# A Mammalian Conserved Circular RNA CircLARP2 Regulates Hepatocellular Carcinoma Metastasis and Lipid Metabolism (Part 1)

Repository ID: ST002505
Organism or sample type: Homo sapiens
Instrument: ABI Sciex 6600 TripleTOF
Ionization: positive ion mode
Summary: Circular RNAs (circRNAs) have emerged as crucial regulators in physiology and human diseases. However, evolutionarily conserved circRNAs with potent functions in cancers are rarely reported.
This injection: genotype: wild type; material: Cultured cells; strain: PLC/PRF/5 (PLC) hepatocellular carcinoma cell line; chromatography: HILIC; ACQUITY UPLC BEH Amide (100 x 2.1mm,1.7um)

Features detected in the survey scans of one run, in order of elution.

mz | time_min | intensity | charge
235.073 | 3.79 | 5.4e3 | -
348.153 | 3.79 | 5.3e3 | -
156.074 | 3.79 | 4.8e3 | 1
318.146 | 3.79 | 4.3e3 | -
432.759 | 3.79 | 4.1e3 | 2
146.116 | 3.79 | 3.7e3 | -
175.072 | 3.79 | 3.1e3 | -
129.101 | 3.79 | 2.8e3 | -
309.141 | 3.79 | 2.7e3 | -
779.457 | 3.79 | 2.7e3 | 1
111.054 | 3.80 | 1.5e4 | -
220.113 | 3.80 | 1.3e4 | -
338.340 | 3.80 | 8.6e3 | 1
174.111 | 3.80 | 8.2e3 | -
301.149 | 3.80 | 5.1e3 | -
265.103 | 3.80 | 5.0e3 | -
298.096 | 3.80 | 4.8e3 | -
110.070 | 3.80 | 4.0e3 | -
345.141 | 3.80 | 3.7e3 | -
272.184 | 3.81 | 9.9e3 | -
268.101 | 3.81 | 5.2e3 | -
302.194 | 3.82 | 1.3e4 | 1
261.143 | 3.82 | 6.0e3 | -
283.121 | 3.82 | 4.2e3 | 1
284.100 | 3.82 | 3.8e3 | -
753.442 | 3.82 | 2.7e3 | 1
232.092 | 3.84 | 2.0e4 | 1
323.223 | 3.84 | 5.2e3 | -
242.099 | 3.84 | 3.8e3 | -
299.099 | 3.84 | 3.0e3 | -
342.240 | 3.84 | 2.8e3 | -
291.068 | 3.84 | 2.3e3 | -
158.117 | 3.85 | 1.9e4 | 1
134.025 | 3.85 | 1.3e4 | 1
175.117 | 3.85 | 5.0e3 | -
163.050 | 3.85 | 2.9e3 | -
307.041 | 3.86 | 5.6e3 | 1
189.136 | 3.86 | 3.2e3 | -
291.073 | 3.86 | 2.6e3 | -
355.151 | 3.86 | 2.4e3 | -
235.011 | 3.87 | 8.8e3 | -
229.002 | 3.87 | 6.7e3 | -
463.007 | 3.87 | 5.8e3 | -
124.086 | 3.87 | 5.1e3 | -
447.034 | 3.87 | 4.6e3 | 1
242.096 | 3.87 | 4.5e3 | -
149.023 | 3.87 | 3.3e3 | -
425.049 | 3.87 | 3.2e3 | -
478.978 | 3.87 | 3.0e3 | -
342.234 | 3.87 | 3.0e3 | -
233.172 | 3.87 | 2.9e3 | -
174.021 | 3.88 | 2.1e4 | -
213.028 | 3.88 | 1.7e4 | 1
238.106 | 3.88 | 1.2e4 | 1
570.280 | 3.88 | 6.6e3 | 1
146.026 | 3.88 | 4.9e3 | -
412.204 | 3.88 | 4.7e3 | 1
192.100 | 3.88 | 3.2e3 | -
441.016 | 3.88 | 2.7e3 | -
81.044 | 3.88 | 2.5e3 | -
273.046 | 3.89 | 2.2e4 | 1
257.072 | 3.89 | 1.5e4 | 1
304.210 | 3.89 | 4.7e3 | 1
76.039 | 3.89 | 4.2e3 | -
836.480 | 3.89 | 3.7e3 | 1
188.174 | 3.89 | 2.5e3 | -
245.412 | 3.90 | 5.1e3 | -
243.079 | 3.90 | 4.5e3 | -
250.984 | 3.90 | 3.2e3 | -
187.096 | 3.91 | 1.8e4 | 1
282.046 | 3.91 | 1.7e4 | 1
112.050 | 3.91 | 1.6e4 | -
271.074 | 3.91 | 1.1e4 | -
268.150 | 3.91 | 4.9e3 | 1
267.144 | 3.91 | 4.1e3 | -
1087.681 | 3.91 | 3.4e3 | -
810.467 | 3.91 | 3.1e3 | 1
526.310 | 3.92 | 1.7e4 | 1
341.303 | 3.92 | 1.1e4 | 1
232.169 | 3.92 | 9.6e3 | -
244.093 | 3.92 | 6.0e3 | -
339.284 | 3.92 | 5.8e3 | -
546.277 | 3.92 | 4.0e3 | 1
205.085 | 3.92 | 3.7e3 | -
506.282 | 3.92 | 2.8e3 | -
232.090 | 3.92 | 2.3e3 | -
524.294 | 3.94 | 1.9e4 | 1
98.974 | 3.94 | 4.3e3 | -
223.108 | 3.94 | 3.8e3 | 1
340.290 | 3.94 | 2.8e3 | -
184.072 | 3.94 | 2.8e3 | -
170.093 | 3.94 | 2.4e3 | -
155.975 | 3.95 | 8.3e3 | -
220.106 | 3.95 | 7.3e3 | 1
146.116 | 3.95 | 4.0e3 | -
100.111 | 3.95 | 2.5e3 | -
84.080 | 3.95 | 2.4e3 | -
279.092 | 3.95 | 2.3e3 | -
268.104 | 3.96 | 2.9e3 | -
175.056 | 3.96 | 2.6e3 | -
